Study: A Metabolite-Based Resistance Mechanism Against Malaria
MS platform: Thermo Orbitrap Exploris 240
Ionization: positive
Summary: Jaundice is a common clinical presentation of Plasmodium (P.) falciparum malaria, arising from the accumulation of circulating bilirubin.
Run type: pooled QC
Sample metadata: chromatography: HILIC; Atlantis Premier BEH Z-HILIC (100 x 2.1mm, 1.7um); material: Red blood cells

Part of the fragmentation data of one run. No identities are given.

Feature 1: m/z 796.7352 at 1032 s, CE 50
Major (over 40%): m/z 467.1906; 553.3088; 654.3602; 655.3644; 767.4431
Moderate (10 to 40%): m/z 412.2170; 693.3836; 750.4360; 759.9106; 768.4429

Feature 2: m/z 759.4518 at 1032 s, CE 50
Major (over 40%): m/z 439.9223; 627.4901; 654.3631

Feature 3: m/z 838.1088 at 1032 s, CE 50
Major (over 40%): m/z 110.0716; 235.9342; 590.7729; 730.6887
Moderate (10 to 40%): m/z 97.0440; 162.0700; 225.8112

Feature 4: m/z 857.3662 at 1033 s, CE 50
Major (over 40%): m/z 405.0620; 409.7732; 414.6247; 430.5850; 697.2033; 745.9572; 761.6027; 769.7437; 789.9807; 810.7040

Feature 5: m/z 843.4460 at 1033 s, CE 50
Major (over 40%): m/z 637.3300; 654.3618; 828.4554
Moderate (10 to 40%): m/z 508.2764; 553.3161; 592.0154

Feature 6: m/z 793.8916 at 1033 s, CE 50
Major (over 40%): m/z 84.0808; 85.8945; 110.0710; 347.1522; 399.0487

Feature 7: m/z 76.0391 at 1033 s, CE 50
Major (over 40%): m/z 76.0396
Moderate (10 to 40%): m/z 50.1747; 50.9618; 55.8051; 67.7578

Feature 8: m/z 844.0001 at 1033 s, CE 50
Major (over 40%): m/z 476.2607; 654.3606; 767.4519; 808.4175; 811.4280

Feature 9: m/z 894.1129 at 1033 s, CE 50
Major (over 40%): m/z 654.3560; 656.3561; 663.3353; 767.4609; 891.8635

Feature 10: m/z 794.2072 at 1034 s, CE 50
Major (over 40%): m/z 110.0713; 127.0857; 338.1542; 741.7479

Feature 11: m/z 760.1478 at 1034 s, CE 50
Major (over 40%): m/z 511.5009; 521.5352; 538.2242; 622.0723; 624.1720; 691.5421; 705.7473; 732.4058; 739.8029; 743.3076

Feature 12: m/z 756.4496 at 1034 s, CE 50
Major (over 40%): m/z 752.5603

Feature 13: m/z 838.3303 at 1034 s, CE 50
Major (over 40%): m/z 110.0714
Moderate (10 to 40%): m/z 120.0808; 126.8297; 136.0758; 829.9399

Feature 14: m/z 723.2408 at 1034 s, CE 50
Major (over 40%): m/z 471.2872; 553.6139; 613.9396; 621.3145

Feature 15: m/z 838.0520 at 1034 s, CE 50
Major (over 40%): m/z 1455.4812; 1854.8346; 2278.6599; 3406.1460

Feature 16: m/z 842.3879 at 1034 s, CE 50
Major (over 40%): m/z 423.1891

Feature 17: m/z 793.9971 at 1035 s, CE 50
Major (over 40%): m/z 84.0808; 110.0708; 129.1025; 189.8365; 212.0620; 350.9112

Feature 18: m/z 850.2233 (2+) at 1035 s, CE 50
Major (over 40%): m/z 159.0919; 169.0961; 181.1095; 185.1652; 209.1028; 228.4234; 248.1144; 620.8845; 1251.3149

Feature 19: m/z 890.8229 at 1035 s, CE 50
Major (over 40%): m/z 553.3099; 637.3352; 654.3593; 767.4412; 768.4474
Moderate (10 to 40%): m/z 467.1885; 655.3605; 772.4268; 860.4654; 866.5140

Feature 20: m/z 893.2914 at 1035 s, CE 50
Major (over 40%): m/z 654.3575; 767.4402; 866.4941; 877.8896

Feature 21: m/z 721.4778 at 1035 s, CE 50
Major (over 40%): m/z 720.4313; 772.9448; 989.0955; 2195.9556

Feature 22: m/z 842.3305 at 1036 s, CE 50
Major (over 40%): m/z 654.3576; 763.4160; 767.4363

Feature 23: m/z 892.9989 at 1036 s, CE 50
Major (over 40%): m/z 553.3104; 654.3586; 693.3779; 710.3957; 767.4385; 775.4404; 832.4616
Moderate (10 to 40%): m/z 645.3127

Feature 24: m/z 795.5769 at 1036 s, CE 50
Major (over 40%): m/z 84.0803; 110.0713; 192.1519; 213.1601; 588.9872

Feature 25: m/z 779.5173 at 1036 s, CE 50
Major (over 40%): m/z 475.1973; 509.7961; 553.9344; 588.8342; 623.3565; 659.3040; 740.1132; 768.9341; 774.9510; 779.5087

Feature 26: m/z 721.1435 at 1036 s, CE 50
Major (over 40%): m/z 560.2935; 719.6238

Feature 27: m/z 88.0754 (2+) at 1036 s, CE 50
Major (over 40%): m/z 70.0652; 88.0755
Moderate (10 to 40%): m/z 43.0178
Minor (up to 10%): m/z 63.8780; 64.3762; 115.7846; 134.5022

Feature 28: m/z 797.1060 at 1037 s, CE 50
Major (over 40%): m/z 553.3096; 654.3554; 655.3595; 767.4467
Moderate (10 to 40%): m/z 400.1588; 467.1852; 637.3193; 656.3710; 768.4525; 772.4297

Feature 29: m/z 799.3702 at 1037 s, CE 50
Major (over 40%): m/z 524.2485; 538.2223; 553.3090; 654.3608; 655.3643

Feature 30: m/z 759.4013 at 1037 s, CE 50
Major (over 40%): m/z 593.3312; 654.3643

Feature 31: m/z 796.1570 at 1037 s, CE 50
Major (over 40%): m/z 635.8332

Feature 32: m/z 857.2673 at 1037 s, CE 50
Major (over 40%): m/z 517.0039; 789.9795

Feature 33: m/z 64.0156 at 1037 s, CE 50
Major (over 40%): m/z 54.0218

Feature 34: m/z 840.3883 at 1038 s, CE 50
Major (over 40%): m/z 591.2062; 654.3491; 767.4337

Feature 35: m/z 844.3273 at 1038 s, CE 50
Major (over 40%): m/z 654.3619; 767.4506

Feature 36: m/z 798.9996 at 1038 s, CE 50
Major (over 40%): m/z 654.3633; 767.4480; 797.2614

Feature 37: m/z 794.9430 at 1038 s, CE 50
Major (over 40%): m/z 84.0807; 94.6432; 103.0549; 108.4966; 129.1153

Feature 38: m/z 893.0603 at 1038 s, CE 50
Major (over 40%): m/z 417.2167; 548.4634; 654.3619; 767.4416; 820.4769

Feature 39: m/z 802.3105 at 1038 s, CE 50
Major (over 40%): m/z 413.9832; 797.2593

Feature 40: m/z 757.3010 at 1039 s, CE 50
Major (over 40%): m/z 438.7490; 465.2506; 467.1934; 553.3106; 654.3558; 727.7363; 749.4272

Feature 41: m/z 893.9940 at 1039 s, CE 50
Major (over 40%): m/z 417.2171; 497.5711; 550.9398; 693.3691; 767.4578

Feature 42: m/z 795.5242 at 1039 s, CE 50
Major (over 40%): m/z 110.0713; 142.7045; 275.0111; 673.3318

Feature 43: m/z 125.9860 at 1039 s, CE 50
Major (over 40%): m/z 81.0337; 108.0445
Moderate (10 to 40%): m/z 71.3942; 121.7937

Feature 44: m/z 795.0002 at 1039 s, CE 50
Major (over 40%): m/z 94.3375; 98.7231; 100.5997; 167.3838; 228.4298; 291.0118; 358.9338

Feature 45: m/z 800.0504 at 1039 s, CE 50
Major (over 40%): m/z 799.3654; 881.4561

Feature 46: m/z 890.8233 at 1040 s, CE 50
Major (over 40%): m/z 654.3559; 767.4432; 768.4482; 866.4966
Moderate (10 to 40%): m/z 467.1886; 524.2435; 553.3085; 655.3637; 749.4443; 772.9317

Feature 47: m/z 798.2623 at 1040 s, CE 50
Major (over 40%): m/z 1054.6141; 1791.1323; 2362.5962

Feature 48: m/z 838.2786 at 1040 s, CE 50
Major (over 40%): m/z 110.0712; 120.0805
Moderate (10 to 40%): m/z 135.8443; 450.0385

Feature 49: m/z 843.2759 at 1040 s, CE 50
Major (over 40%): m/z 621.3367; 636.3554; 654.3646; 655.3553; 728.3774; 767.4366; 841.4924

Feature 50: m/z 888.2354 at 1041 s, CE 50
Major (over 40%): m/z 110.0711; 129.1027
Moderate (10 to 40%): m/z 409.2184; 811.7388

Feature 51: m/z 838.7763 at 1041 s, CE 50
Major (over 40%): m/z 110.0710; 120.0805; 129.1027
Moderate (10 to 40%): m/z 749.6926

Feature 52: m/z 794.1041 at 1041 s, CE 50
Major (over 40%): m/z 535.6518; 685.4651

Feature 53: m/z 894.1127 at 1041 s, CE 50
Major (over 40%): m/z 503.7290; 733.8071; 767.4508

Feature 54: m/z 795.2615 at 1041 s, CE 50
Major (over 40%): m/z 84.0807; 98.0840; 110.0710; 204.4949; 228.4321

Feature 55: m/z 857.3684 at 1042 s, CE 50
Major (over 40%): m/z 1262.6860; 1667.1184; 2587.5115

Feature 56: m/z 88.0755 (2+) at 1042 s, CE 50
Major (over 40%): m/z 70.0652; 88.0755
Moderate (10 to 40%): m/z 43.0179; 43.0542
Minor (up to 10%): m/z 46.4617; 62.9217; 72.5181; 95.0332; 130.9053

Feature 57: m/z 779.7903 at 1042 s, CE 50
Major (over 40%): m/z 404.3292; 433.2287; 449.5983; 460.4373; 467.5294; 547.7108; 642.5068; 680.2953; 764.1656; 767.5554

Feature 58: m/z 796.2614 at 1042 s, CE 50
Major (over 40%): m/z 475.0316

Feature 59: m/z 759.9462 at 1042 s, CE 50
Major (over 40%): m/z 404.7470; 439.0276; 549.9604; 566.2957; 580.2709; 630.3002; 674.1251; 680.3959; 750.0349; 751.9807

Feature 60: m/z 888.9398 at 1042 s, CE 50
Major (over 40%): m/z 110.0713
Moderate (10 to 40%): m/z 120.0813; 129.1032; 391.4408

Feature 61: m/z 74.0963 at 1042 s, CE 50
Major (over 40%): m/z 74.0963
Moderate (10 to 40%): m/z 46.0650

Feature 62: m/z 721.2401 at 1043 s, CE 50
Major (over 40%): m/z 721.2515; 721.6741; 1378.8693; 5270.7222

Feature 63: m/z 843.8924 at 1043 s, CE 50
Major (over 40%): m/z 737.3827; 767.4338

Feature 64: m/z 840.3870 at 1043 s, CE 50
Major (over 40%): m/z 492.4025; 591.2762; 662.3603

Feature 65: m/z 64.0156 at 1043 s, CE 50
Major (over 40%): m/z 42.1221; 48.9673; 58.4822; 58.7334

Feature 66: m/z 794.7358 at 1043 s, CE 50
Major (over 40%): m/z 95.0266; 99.1285; 191.9704; 240.2563

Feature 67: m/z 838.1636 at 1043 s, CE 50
Major (over 40%): m/z 110.0716; 148.9079; 272.7208; 432.7470; 670.9616

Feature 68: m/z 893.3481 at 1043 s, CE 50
Major (over 40%): m/z 410.1183; 524.2447; 618.8491; 654.3604; 767.4413; 858.1834; 871.1330

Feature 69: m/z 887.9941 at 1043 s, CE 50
Major (over 40%): m/z 110.0713
Moderate (10 to 40%): m/z 94.5008; 98.1890; 213.5896; 216.8377

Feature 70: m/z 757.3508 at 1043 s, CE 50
Major (over 40%): m/z 524.2476; 654.3563; 657.3622; 752.1677

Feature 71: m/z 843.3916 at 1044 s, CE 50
Major (over 40%): m/z 591.9857; 623.7426; 655.3456

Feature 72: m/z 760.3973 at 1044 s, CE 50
Major (over 40%): m/z 651.3031; 760.4054

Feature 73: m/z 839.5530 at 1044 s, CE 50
Major (over 40%): m/z 110.0712; 120.0809
Moderate (10 to 40%): m/z 129.1021; 824.3141

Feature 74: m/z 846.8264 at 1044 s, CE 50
Major (over 40%): m/z 520.8159

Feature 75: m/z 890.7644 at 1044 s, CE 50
Major (over 40%): m/z 654.3600; 767.4387; 768.4469; 866.5061
Moderate (10 to 40%): m/z 467.1882; 553.3112; 655.3583; 749.4340; 772.4255; 820.4783

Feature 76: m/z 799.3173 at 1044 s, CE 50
Major (over 40%): m/z 477.2745; 524.2435; 596.8132

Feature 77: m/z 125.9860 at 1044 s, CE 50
Major (over 40%): m/z 94.0794; 108.0436; 122.1565

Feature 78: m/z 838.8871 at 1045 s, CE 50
Major (over 40%): m/z 110.0711
Moderate (10 to 40%): m/z 95.0023; 129.1027; 201.9839; 210.2438; 479.4758

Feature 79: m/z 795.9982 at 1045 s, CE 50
Major (over 40%): m/z 444.9599

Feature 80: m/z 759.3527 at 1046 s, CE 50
Major (over 40%): m/z 647.2462; 699.4446

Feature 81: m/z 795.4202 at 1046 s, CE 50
Major (over 40%): m/z 86.5929; 94.2954; 105.6218; 105.9399; 228.4179; 555.5799

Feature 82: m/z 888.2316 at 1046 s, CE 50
Major (over 40%): m/z 110.0716; 812.7806
Moderate (10 to 40%): m/z 101.1110; 249.7746

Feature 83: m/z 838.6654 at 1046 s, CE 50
Major (over 40%): m/z 110.0713; 267.9070; 328.7481; 451.9210; 702.1561
Moderate (10 to 40%): m/z 168.0383; 244.0965

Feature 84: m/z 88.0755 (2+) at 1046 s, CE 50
Major (over 40%): m/z 70.0650; 88.0755
Moderate (10 to 40%): m/z 43.0178
Minor (up to 10%): m/z 55.6243; 71.0490; 97.3922; 166.2375

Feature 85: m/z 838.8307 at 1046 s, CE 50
Major (over 40%): m/z 110.0712; 129.1023; 542.3339; 667.6408
Moderate (10 to 40%): m/z 143.9821

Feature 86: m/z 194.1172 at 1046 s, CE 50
Major (over 40%): m/z 135.0440; 194.1181
Moderate (10 to 40%): m/z 58.0652; 107.0494; 158.0300

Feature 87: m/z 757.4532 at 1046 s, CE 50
Major (over 40%): m/z 757.1147; 757.2795; 767.4435; 768.4421; 1739.8236; 5635.2515

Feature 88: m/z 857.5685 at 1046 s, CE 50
Major (over 40%): m/z 798.9859

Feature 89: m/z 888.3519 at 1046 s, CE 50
Major (over 40%): m/z 110.0712; 118.0182; 120.0811; 129.1022; 475.0775; 729.7407; 732.7598

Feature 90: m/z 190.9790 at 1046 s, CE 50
Major (over 40%): m/z 105.9628
Moderate (10 to 40%): m/z 50.5714; 57.2713; 120.9125; 151.2473

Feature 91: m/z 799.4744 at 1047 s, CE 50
Major (over 40%): m/z 565.3733; 638.8484

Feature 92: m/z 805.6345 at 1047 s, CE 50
Major (over 40%): m/z 493.5718; 525.5240

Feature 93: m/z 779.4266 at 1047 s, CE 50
Major (over 40%): m/z 430.7190; 466.5584; 468.2922; 495.6605; 524.6893; 590.0977; 619.1351; 629.9737; 640.1794; 670.2195

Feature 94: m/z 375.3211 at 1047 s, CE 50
Major (over 40%): m/z 80.2775; 91.0761; 109.6031; 117.4327; 118.3081; 170.4054

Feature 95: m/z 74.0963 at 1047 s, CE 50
Major (over 40%): m/z 74.0964
Moderate (10 to 40%): m/z 46.0651

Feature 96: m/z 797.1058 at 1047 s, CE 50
Major (over 40%): m/z 553.3112; 621.3522; 638.8666; 654.3566; 746.1602; 750.4395; 767.4402; 768.4581

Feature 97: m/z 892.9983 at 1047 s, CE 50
Major (over 40%): m/z 768.4496; 879.4635

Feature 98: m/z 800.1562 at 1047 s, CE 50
Major (over 40%): m/z 934.3480; 2066.9119

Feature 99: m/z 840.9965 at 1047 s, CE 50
Major (over 40%): m/z 467.1949; 654.3605; 693.3911; 767.4487
Moderate (10 to 40%): m/z 553.3059; 554.2714; 728.3976; 783.2062

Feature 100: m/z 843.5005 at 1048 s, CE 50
Major (over 40%): m/z 546.9154; 679.3397

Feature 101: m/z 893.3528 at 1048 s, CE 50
Major (over 40%): m/z 478.3133

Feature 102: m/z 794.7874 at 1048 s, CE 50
Major (over 40%): m/z 108.4297; 109.6654; 110.0717; 153.5594; 220.5566; 228.4261; 247.6555; 326.2166; 484.5222

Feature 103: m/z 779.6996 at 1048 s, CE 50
Major (over 40%): m/z 414.7522

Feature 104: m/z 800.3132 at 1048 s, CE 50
Major (over 40%): m/z 400.0316

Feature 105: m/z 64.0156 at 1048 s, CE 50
Major (over 40%): m/z 43.3401; 59.7281

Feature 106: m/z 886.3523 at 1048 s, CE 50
Major (over 40%): m/z 110.0715; 129.1028
Moderate (10 to 40%): m/z 93.0178; 117.8830; 120.0807

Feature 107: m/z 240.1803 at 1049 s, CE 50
Major (over 40%): m/z 50.9082; 105.4654

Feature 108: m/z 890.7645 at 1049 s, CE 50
Major (over 40%): m/z 654.3559; 655.3627; 767.4386
Moderate (10 to 40%): m/z 445.2068; 637.3396; 774.8923; 790.4156

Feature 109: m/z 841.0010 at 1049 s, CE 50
Major (over 40%): m/z 466.2790; 524.2516; 654.3558; 767.4399; 777.4127

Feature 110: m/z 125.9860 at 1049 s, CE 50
Major (over 40%): m/z 53.8161; 57.0495; 69.5316; 71.1808; 82.8167; 94.5360; 108.0446; 108.3856; 116.0218

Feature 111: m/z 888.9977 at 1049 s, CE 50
Major (over 40%): m/z 110.0715; 119.7072; 193.2315; 846.0746

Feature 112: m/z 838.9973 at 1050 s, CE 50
Major (over 40%): m/z 154.0890; 235.9749; 505.5547; 817.2919

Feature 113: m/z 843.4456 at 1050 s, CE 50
Major (over 40%): m/z 837.7241

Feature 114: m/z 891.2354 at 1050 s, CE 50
Major (over 40%): m/z 732.5038; 737.0903; 767.4416

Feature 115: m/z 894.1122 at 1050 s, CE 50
Major (over 40%): m/z 481.5830

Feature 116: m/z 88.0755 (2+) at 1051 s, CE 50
Major (over 40%): m/z 70.0651; 88.0756
Moderate (10 to 40%): m/z 43.0178; 71.0495
Minor (up to 10%): m/z 43.0542; 47.3925; 94.5309; 102.0269; 155.0249

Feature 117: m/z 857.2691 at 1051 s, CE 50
Major (over 40%): m/z 534.5566

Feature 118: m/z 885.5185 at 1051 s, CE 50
Major (over 40%): m/z 110.0715; 120.0812; 129.1026; 714.2113
Moderate (10 to 40%): m/z 132.0813; 539.5087
